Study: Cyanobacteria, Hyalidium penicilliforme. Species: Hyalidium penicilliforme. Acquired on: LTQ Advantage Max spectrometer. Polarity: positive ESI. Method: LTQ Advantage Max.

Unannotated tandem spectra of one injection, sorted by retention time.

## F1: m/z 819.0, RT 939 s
426.8; 22 / 442.2; 37 / 445.4; 26 / 468.4; 28 / 542.9; 31 / 566.5; 22 / 572.2; 45 / 592.0; 47 / 618.2; 28 / 634.0; 21 / 656.6; 73 / 700.0; 32 / 702.7; 55 / 703.8; 35 / 719.6; 87 / 721.2; 100 / 753.8; 23 / 760.3; 31 / 761.5; 23 / 782.3; 35 / 800.4; 48 / 801.3; 54

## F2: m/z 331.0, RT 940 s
160.8; 4 / 185.1; 6 / 201.1; 13 / 236.9; 4 / 257.1; 4 / 273.3; 6 / 276.6; 4 / 278.3; 4 / 281.1; 10 / 285.2; 5 / 287.0; 5 / 293.4; 9 / 295.1; 11 / 299.2; 9 / 300.9; 4 / 302.6; 5 / 313.1; 100 / 321.4; 9 / 322.8; 5 / 328.7; 5 / 331.3; 10

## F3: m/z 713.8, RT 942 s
337.0; 12 / 358.3; 10 / 365.2; 14 / 368.2; 24 / 399.1; 11 / 400.2; 8 / 423.2; 22 / 441.1; 12 / 540.3; 8 / 558.7; 8 / 563.1; 11 / 575.4; 15 / 579.2; 11 / 635.3; 10 / 639.6; 9 / 649.1; 72 / 670.2; 15 / 677.2; 100 / 678.5; 12 / 681.3; 11 / 694.8; 21 / 695.7; 11

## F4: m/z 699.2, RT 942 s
261.9; 14 / 262.9; 8 / 423.0; 54 / 424.0; 84 / 425.1; 4 / 441.0; 10 / 442.1; 16 / 507.1; 5 / 525.0; 6 / 554.1; 35 / 555.0; 100 / 556.0; 10 / 573.0; 8 / 650.1; 5 / 670.0; 4 / 679.9; 5

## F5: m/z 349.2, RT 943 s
148.7; 4 / 218.9; 13 / 233.1; 4 / 243.3; 5 / 256.1; 20 / 257.2; 5 / 274.3; 10 / 289.1; 5 / 296.7; 5 / 298.0; 5 / 313.1; 5 / 315.3; 7 / 317.2; 100 / 318.2; 7 / 329.6; 6 / 331.0; 79 / 331.9; 9 / 334.4; 5 / 340.5; 7

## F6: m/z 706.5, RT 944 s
350.2; 4 / 419.2; 21 / 420.3; 8 / 444.2; 6 / 506.2; 22 / 507.3; 6 / 619.3; 34 / 620.4; 14 / 644.4; 9 / 662.4; 100 / 663.4; 34

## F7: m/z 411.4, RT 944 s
146.3; 27 / 180.1; 17 / 210.9; 21 / 249.3; 38 / 262.2; 17 / 270.1; 23 / 275.0; 26 / 279.1; 31 / 280.9; 16 / 295.3; 16 / 333.2; 19 / 357.1; 13 / 363.6; 13 / 365.4; 21 / 366.9; 19 / 375.3; 100 / 379.6; 35 / 384.3; 14 / 392.3; 29 / 392.9; 73 / 394.4; 32 / 395.7; 17

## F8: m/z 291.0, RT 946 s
116.9; 5 / 131.0; 5 / 146.9; 5 / 165.7; 5 / 173.0; 5 / 174.7; 8 / 177.0; 6 / 181.0; 7 / 188.9; 4 / 197.2; 4 / 199.2; 6 / 201.2; 17 / 216.9; 11 / 219.1; 69 / 221.0; 5 / 227.1; 9 / 231.2; 9 / 237.1; 23 / 245.1; 6 / 255.2; 29 / 273.0; 100 / 282.6; 7

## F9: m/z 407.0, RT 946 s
139.7; 12 / 152.9; 14 / 201.5; 10 / 224.9; 27 / 233.0; 12 / 237.1; 100 / 267.1; 15 / 276.3; 25 / 295.3; 10 / 320.2; 11 / 338.0; 11 / 346.3; 22 / 347.1; 22 / 361.3; 11 / 363.3; 20 / 370.4; 11 / 375.1; 19 / 378.6; 31 / 389.2; 73 / 390.3; 15 / 400.5; 14 / 407.3; 23

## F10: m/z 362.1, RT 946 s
226.1; 12 / 244.1; 14 / 280.1; 24 / 289.9; 9 / 298.6; 4 / 326.1; 85 / 343.6; 100 / 344.4; 61 / 352.6; 95 / 353.4; 55

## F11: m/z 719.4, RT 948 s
302.1; 11 / 401.1; 7 / 458.2; 6 / 463.2; 14 / 507.2; 9 / 508.3; 4 / 555.2; 93 / 556.3; 24 / 576.2; 32 / 577.3; 9 / 581.3; 8 / 593.3; 4 / 671.3; 100 / 672.3; 38

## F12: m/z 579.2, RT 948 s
248.9; 5 / 341.1; 29 / 353.2; 78 / 519.0; 5 / 561.1; 100

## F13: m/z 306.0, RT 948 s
94.6; 9 / 100.9; 5 / 108.9; 5 / 122.9; 27 / 132.7; 4 / 135.0; 5 / 136.9; 6 / 140.9; 36 / 148.0; 17 / 150.9; 7 / 156.0; 6 / 174.1; 9 / 184.0; 40 / 185.0; 11 / 202.0; 72 / 204.2; 9 / 210.2; 6 / 219.9; 8 / 270.4; 6 / 287.6; 7 / 288.2; 100 / 292.3; 6

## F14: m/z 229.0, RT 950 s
104.7; 13 / 107.8; 60 / 151.0; 100 / 155.0; 6 / 159.0; 8 / 161.0; 6 / 169.0; 18 / 178.8; 5 / 182.7; 9 / 185.1; 6 / 187.0; 6 / 197.1; 6 / 200.0; 6 / 200.9; 9 / 211.0; 16 / 228.8; 11

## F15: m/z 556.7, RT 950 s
281.0; 26 / 282.1; 19 / 335.2; 22 / 387.3; 22 / 412.5; 22 / 413.6; 40 / 420.4; 41 / 439.1; 28 / 458.3; 25 / 459.1; 38 / 466.5; 29 / 488.9; 26 / 496.4; 30 / 507.4; 90 / 508.2; 30 / 509.0; 28 / 511.5; 23 / 525.3; 27 / 537.8; 100 / 538.6; 20 / 539.4; 39 / 550.0; 46

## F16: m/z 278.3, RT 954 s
80.9; 16 / 123.1; 19 / 149.0; 26 / 150.1; 18 / 156.8; 24 / 160.8; 24 / 176.0; 28 / 181.2; 46 / 182.1; 26 / 196.1; 52 / 197.2; 33 / 207.8; 32 / 219.4; 31 / 239.8; 75 / 242.1; 33 / 243.1; 25 / 245.9; 16 / 248.1; 17 / 250.0; 38 / 260.1; 65 / 261.0; 100 / 278.3; 19

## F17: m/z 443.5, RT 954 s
142.8; 19 / 323.2; 3 / 363.3; 25 / 364.3; 5 / 399.3; 58 / 400.3; 31 / 413.2; 8 / 414.2; 5 / 415.2; 4 / 425.1; 3 / 443.3; 100

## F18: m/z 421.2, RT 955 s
138.0; 6 / 155.9; 36 / 157.0; 5 / 216.9; 5 / 284.9; 5 / 341.3; 100 / 352.2; 5 / 352.9; 20 / 377.3; 5 / 393.4; 4 / 402.8; 7 / 403.4; 7 / 421.1; 5

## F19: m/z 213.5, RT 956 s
94.8; 5 / 123.0; 7 / 125.0; 8 / 135.2; 6 / 138.6; 6 / 149.0; 13 / 157.2; 19 / 157.9; 89 / 162.9; 9 / 168.0; 4 / 171.1; 9 / 172.0; 5 / 177.1; 34 / 181.0; 8 / 185.0; 12 / 194.9; 100 / 201.4; 6 / 206.9; 5

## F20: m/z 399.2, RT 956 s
201.0; 11 / 226.3; 17 / 237.1; 10 / 252.1; 9 / 257.2; 9 / 263.1; 9 / 273.2; 19 / 287.1; 10 / 296.3; 13 / 299.2; 7 / 330.4; 10 / 353.2; 14 / 355.2; 67 / 356.4; 51 / 363.4; 10 / 367.0; 60 / 368.2; 12 / 370.7; 8 / 380.1; 18 / 381.1; 37 / 390.5; 8 / 399.1; 100

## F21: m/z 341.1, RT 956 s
273.2; 100 / 276.7; 9 / 296.0; 4 / 308.8; 49 / 312.3; 8 / 322.8; 29 / 341.2; 16

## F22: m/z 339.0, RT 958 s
142.8; 7 / 194.9; 4 / 209.7; 4 / 211.7; 13 / 225.0; 7 / 261.5; 5 / 274.7; 14 / 279.1; 4 / 301.5; 6 / 303.1; 13 / 306.3; 5 / 306.9; 86 / 320.3; 16 / 321.0; 100 / 321.8; 12

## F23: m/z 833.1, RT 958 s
500.8; 16 / 537.2; 15 / 539.5; 8 / 560.4; 48 / 580.1; 41 / 603.2; 10 / 627.9; 32 / 628.5; 55 / 691.7; 9 / 696.4; 100 / 706.3; 14 / 750.6; 13 / 764.5; 76 / 774.6; 10 / 778.2; 11 / 786.9; 11 / 792.5; 12 / 796.3; 43 / 797.8; 13 / 801.2; 23 / 814.2; 38 / 815.3; 20

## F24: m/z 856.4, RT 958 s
676.2; 14 / 694.4; 100 / 695.4; 31

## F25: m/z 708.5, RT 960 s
419.2; 6 / 420.2; 12 / 506.2; 9 / 507.3; 21 / 508.3; 7 / 619.7; 5 / 620.4; 23 / 621.4; 10 / 645.3; 5 / 662.5; 8 / 663.4; 100 / 664.4; 36 / 665.5; 6

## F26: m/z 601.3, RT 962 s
198.8; 11 / 241.0; 4 / 252.9; 4 / 270.9; 100 / 272.0; 8 / 288.9; 5 / 345.0; 36 / 583.3; 5

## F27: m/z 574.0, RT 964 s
199.1; 32 / 224.3; 23 / 240.9; 29 / 305.0; 20 / 331.0; 87 / 345.2; 43 / 361.3; 32 / 405.5; 25 / 420.8; 54 / 437.2; 41 / 464.3; 29 / 472.8; 26 / 496.8; 22 / 501.5; 29 / 527.4; 23 / 537.2; 42 / 540.5; 29 / 541.3; 38 / 542.4; 30 / 554.6; 39 / 555.5; 35 / 556.4; 100

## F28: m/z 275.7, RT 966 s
105.0; 14 / 107.1; 12 / 152.8; 14 / 159.1; 20 / 169.0; 18 / 172.9; 39 / 187.9; 10 / 190.9; 19 / 196.9; 35 / 198.7; 16 / 199.4; 11 / 214.5; 12 / 215.2; 24 / 218.8; 17 / 219.8; 15 / 229.1; 18 / 237.9; 58 / 239.3; 91 / 240.1; 59 / 257.1; 100 / 258.1; 33 / 273.7; 98

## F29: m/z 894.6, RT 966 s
326.7; 8 / 328.3; 14 / 497.1; 19 / 579.2; 33 / 597.2; 10 / 600.9; 16 / 603.6; 14 / 605.3; 12 / 668.2; 60 / 679.2; 8 / 756.4; 23 / 764.3; 14 / 813.6; 17 / 817.4; 10 / 830.5; 8 / 850.0; 14 / 859.2; 14 / 861.5; 13 / 862.4; 100 / 863.4; 45 / 876.1; 57 / 877.0; 24

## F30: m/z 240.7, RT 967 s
82.7; 8 / 92.7; 13 / 118.9; 18 / 128.9; 23 / 133.1; 16 / 162.4; 11 / 171.0; 42 / 177.0; 15 / 183.0; 7 / 185.3; 9 / 194.5; 13 / 195.7; 15 / 196.9; 12 / 198.4; 11 / 199.1; 35 / 204.8; 7 / 208.1; 7 / 212.1; 24 / 213.1; 100 / 220.1; 23 / 222.8; 51 / 226.0; 44

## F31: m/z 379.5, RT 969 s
206.9; 4 / 227.1; 71 / 228.0; 7 / 229.1; 11 / 255.1; 100 / 286.4; 6 / 287.1; 21 / 319.1; 7 / 320.5; 6 / 330.2; 6 / 347.2; 22 / 360.1; 6 / 361.2; 12 / 362.4; 6 / 363.3; 9

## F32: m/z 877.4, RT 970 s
763.3; 6 / 787.3; 6 / 805.4; 18 / 847.4; 52 / 848.4; 9 / 859.4; 100 / 860.4; 20

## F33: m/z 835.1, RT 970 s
342.2; 4 / 446.1; 4 / 519.8; 4 / 523.2; 5 / 524.3; 5 / 606.9; 11 / 607.5; 5 / 654.1; 43 / 655.2; 100 / 771.2; 5 / 798.3; 5 / 816.2; 30 / 817.2; 9

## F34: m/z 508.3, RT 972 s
194.9; 8 / 300.1; 7 / 360.1; 38 / 361.2; 6 / 448.1; 100 / 449.2; 16

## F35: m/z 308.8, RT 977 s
92.9; 17 / 109.0; 6 / 120.4; 13 / 138.8; 19 / 166.2; 7 / 192.1; 12 / 193.1; 10 / 195.0; 91 / 202.1; 6 / 209.5; 10 / 231.1; 7 / 239.7; 7 / 249.3; 11 / 251.5; 6 / 263.0; 16 / 276.2; 59 / 277.1; 15 / 280.3; 11 / 281.3; 6 / 285.7; 15 / 290.2; 55 / 291.2; 100

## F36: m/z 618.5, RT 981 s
386.2; 42 / 387.2; 8 / 438.2; 6 / 452.2; 100 / 453.3; 27 / 468.1; 8 / 499.4; 16 / 501.2; 7 / 529.2; 76 / 530.3; 31 / 538.3; 6 / 539.4; 7 / 546.2; 19 / 547.1; 48 / 548.1; 11

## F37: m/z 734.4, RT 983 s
295.2; 5 / 316.1; 7 / 415.3; 7 / 458.1; 5 / 459.4; 6 / 477.2; 13 / 521.2; 10 / 551.4; 9 / 569.3; 77 / 570.2; 25 / 571.1; 5 / 590.3; 22 / 591.4; 14 / 595.4; 8 / 607.5; 5 / 651.4; 7 / 684.8; 7 / 685.4; 100 / 686.5; 29 / 687.5; 8 / 715.1; 7 / 716.3; 8

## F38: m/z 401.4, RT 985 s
251.1; 24 / 383.2; 100 / 384.3; 17 / 392.3; 8 / 401.4; 13

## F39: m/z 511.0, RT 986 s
360.9; 41 / 375.0; 37 / 395.2; 63 / 397.5; 36 / 398.2; 30 / 410.9; 29 / 446.4; 43 / 450.3; 33 / 452.7; 58 / 455.0; 47 / 466.2; 37 / 467.2; 32 / 473.7; 42 / 474.9; 100 / 478.2; 49 / 479.2; 42 / 486.8; 47 / 492.4; 70 / 493.2; 68 / 494.6; 31 / 497.1; 33 / 501.3; 30

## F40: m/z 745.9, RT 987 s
329.0; 11 / 395.2; 18 / 408.9; 49 / 470.9; 40 / 533.0; 11 / 573.3; 30 / 576.2; 13 / 602.2; 9 / 606.1; 10 / 609.4; 12 / 633.1; 30 / 665.3; 14 / 672.9; 15 / 682.5; 19 / 686.2; 21 / 687.0; 21 / 688.3; 10 / 709.1; 20 / 713.2; 13 / 727.1; 100 / 728.3; 20 / 730.3; 11

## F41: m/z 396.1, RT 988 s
150.9; 31 / 161.0; 7 / 179.0; 12 / 196.7; 45 / 228.8; 23 / 256.1; 4 / 304.2; 7 / 325.9; 7 / 346.0; 7 / 346.7; 10 / 358.4; 5 / 360.2; 9 / 364.1; 7 / 378.6; 100

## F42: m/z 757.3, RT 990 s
579.4; 6 / 582.3; 6 / 588.2; 27 / 588.9; 23 / 634.6; 4 / 643.4; 14 / 644.2; 5 / 652.2; 10 / 652.8; 47 / 661.5; 41 / 662.4; 5 / 677.7; 15 / 678.5; 10 / 683.9; 100 / 684.8; 10 / 716.6; 7 / 720.3; 7 / 726.2; 20 / 730.1; 7 / 738.9; 38 / 739.9; 5 / 747.9; 10

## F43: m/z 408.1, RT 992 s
321.2; 5 / 340.2; 13 / 352.1; 35 / 377.2; 7 / 380.2; 100

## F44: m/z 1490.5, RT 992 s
1135.3; 4 / 1153.5; 100 / 1171.4; 8 / 1281.5; 48 / 1282.6; 24 / 1299.5; 87

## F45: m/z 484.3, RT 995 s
183.9; 9 / 194.1; 7 / 224.2; 9 / 307.7; 14 / 348.6; 4 / 353.6; 8 / 374.3; 7 / 385.2; 7 / 386.2; 4 / 402.2; 8 / 420.1; 4 / 426.5; 5 / 434.1; 7 / 446.2; 7 / 452.0; 100 / 452.7; 6 / 454.7; 13 / 463.7; 5 / 466.2; 23 / 469.9; 14

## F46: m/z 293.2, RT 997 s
148.9; 20 / 158.9; 14 / 161.1; 8 / 176.9; 84 / 178.9; 6 / 191.1; 6 / 237.2; 5 / 257.2; 21 / 275.0; 100 / 276.1; 9

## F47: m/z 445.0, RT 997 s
128.0; 13 / 234.0; 9 / 285.3; 13 / 299.2; 15 / 304.2; 25 / 348.4; 9 / 377.4; 16 / 401.2; 31 / 405.4; 11 / 406.0; 15 / 408.3; 9 / 409.1; 17 / 412.0; 42 / 413.2; 11 / 414.3; 9 / 415.2; 17 / 416.2; 48 / 423.4; 29 / 426.8; 100 / 431.1; 9 / 435.2; 29 / 442.3; 9

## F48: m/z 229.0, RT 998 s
98.9; 18 / 104.9; 31 / 107.8; 100 / 129.9; 14 / 132.9; 15 / 134.9; 15 / 136.9; 17 / 145.0; 18 / 146.9; 8 / 151.0; 58 / 153.9; 8 / 155.0; 13 / 159.0; 16 / 168.9; 12 / 171.0; 22 / 173.1; 41 / 177.8; 15 / 185.2; 20 / 187.0; 21 / 193.0; 12 / 201.1; 36 / 211.1; 99

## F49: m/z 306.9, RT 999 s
90.7; 13 / 98.6; 13 / 139.1; 22 / 159.1; 11 / 165.1; 60 / 168.9; 15 / 191.0; 10 / 195.1; 100 / 201.0; 20 / 236.2; 14 / 237.1; 14 / 251.2; 45 / 269.4; 28 / 274.3; 54 / 275.0; 48 / 277.1; 10 / 278.4; 42 / 279.3; 23 / 288.4; 26 / 289.3; 96 / 291.3; 18 / 292.1; 19

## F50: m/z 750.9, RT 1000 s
608.9; 11 / 668.9; 100 / 669.9; 31 / 671.0; 6

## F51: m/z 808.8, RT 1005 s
599.0; 4 / 666.9; 13 / 726.9; 100 / 727.9; 32 / 728.8; 7

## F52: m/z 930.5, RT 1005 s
438.2; 5 / 519.4; 5 / 607.4; 100 / 608.4; 26 / 672.4; 7 / 673.4; 5 / 704.4; 16 / 722.5; 5 / 723.4; 6 / 750.4; 99 / 751.4; 43 / 768.3; 16 / 769.3; 5 / 813.4; 32 / 814.4; 10 / 871.6; 22 / 872.4; 53 / 873.4; 29 / 898.7; 7 / 899.6; 5

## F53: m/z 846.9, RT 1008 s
523.1; 15 / 534.3; 16 / 561.1; 15 / 607.5; 16 / 684.4; 22 / 691.1; 14 / 692.0; 38 / 694.3; 16 / 709.8; 92 / 710.8; 40 / 711.4; 29 / 726.0; 38 / 731.0; 18 / 769.5; 14 / 785.0; 41 / 786.2; 69 / 787.5; 49 / 809.2; 13 / 814.3; 29 / 815.3; 14 / 827.7; 73 / 828.6; 100

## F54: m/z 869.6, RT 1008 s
422.2; 7 / 442.4; 13 / 450.2; 12 / 529.4; 8 / 535.3; 23 / 536.4; 6 / 539.3; 12 / 563.3; 6 / 642.4; 11 / 648.4; 26 / 649.5; 8 / 755.5; 15 / 756.4; 8 / 767.4; 4 / 779.4; 6 / 797.4; 100 / 798.4; 41 / 808.7; 8 / 839.5; 50 / 840.4; 21 / 851.4; 93 / 852.5; 48

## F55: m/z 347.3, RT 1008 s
147.0; 8 / 154.9; 7 / 161.1; 10 / 213.0; 4 / 227.2; 27 / 255.0; 100 / 283.1; 16 / 287.1; 10 / 315.1; 83

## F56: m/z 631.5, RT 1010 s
403.1; 5 / 421.1; 7 / 447.1; 15 / 542.2; 100 / 543.4; 28 / 559.2; 14 / 560.2; 4 / 573.2; 13

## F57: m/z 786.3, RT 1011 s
441.0; 12 / 444.1; 15 / 481.3; 11 / 523.2; 14 / 559.1; 100 / 560.2; 18 / 604.9; 14 / 623.2; 37 / 650.2; 14 / 709.1; 12 / 719.6; 13 / 720.8; 23 / 724.0; 14 / 724.9; 19 / 725.6; 12 / 741.6; 20 / 750.0; 15 / 753.2; 77 / 754.2; 27 / 767.5; 59 / 768.3; 18 / 769.5; 14

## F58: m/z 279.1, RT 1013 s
94.9; 25 / 108.9; 22 / 122.9; 27 / 137.1; 22 / 147.1; 8 / 148.8; 22 / 151.0; 16 / 162.8; 8 / 165.0; 14 / 173.0; 14 / 177.1; 17 / 178.9; 11 / 181.0; 18 / 187.1; 11 / 191.0; 17 / 195.1; 23 / 204.8; 100 / 209.0; 21 / 219.1; 9 / 223.1; 25 / 243.1; 55 / 261.2; 83

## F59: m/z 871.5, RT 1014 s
442.3; 5 / 443.3; 6 / 450.2; 6 / 451.2; 5 / 530.4; 6 / 535.5; 8 / 536.3; 11 / 539.1; 6 / 540.3; 7 / 643.4; 9 / 648.3; 6 / 649.4; 16 / 756.4; 13 / 757.5; 5 / 780.5; 6 / 797.6; 12 / 798.5; 75 / 799.4; 19 / 840.4; 43 / 841.4; 11 / 852.4; 100 / 853.4; 25

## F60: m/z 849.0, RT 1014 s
341.1; 12 / 446.1; 17 / 540.7; 9 / 541.5; 12 / 542.4; 9 / 571.0; 15 / 653.6; 45 / 654.9; 98 / 655.5; 100 / 703.4; 11 / 713.4; 60 / 730.9; 9 / 735.0; 21 / 762.6; 10 / 780.8; 16 / 789.1; 19 / 811.1; 10 / 812.3; 55 / 813.1; 14 / 814.2; 14 / 816.5; 16 / 829.5; 15

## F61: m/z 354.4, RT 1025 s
102.8; 94 / 142.7; 47 / 144.9; 25 / 165.9; 14 / 174.8; 100 / 204.0; 26 / 224.1; 17 / 232.1; 15 / 234.3; 25 / 258.4; 17 / 284.8; 38 / 294.0; 28 / 295.1; 15 / 299.9; 25 / 307.8; 27 / 312.5; 16 / 321.6; 18 / 323.8; 38 / 326.2; 22 / 333.6; 54 / 336.4; 45 / 337.1; 43

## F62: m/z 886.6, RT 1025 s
749.1; 23 / 749.8; 100 / 750.7; 69

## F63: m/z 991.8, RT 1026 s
584.2; 19 / 651.5; 20 / 654.3; 30 / 701.2; 42 / 749.5; 25 / 838.5; 60 / 839.5; 23 / 849.4; 21 / 860.4; 49 / 861.5; 19 / 864.3; 57 / 875.5; 19 / 890.3; 27 / 891.7; 19 / 892.4; 22 / 905.4; 96 / 906.4; 58 / 921.4; 23 / 963.5; 100 / 964.6; 38 / 973.4; 84 / 974.6; 30
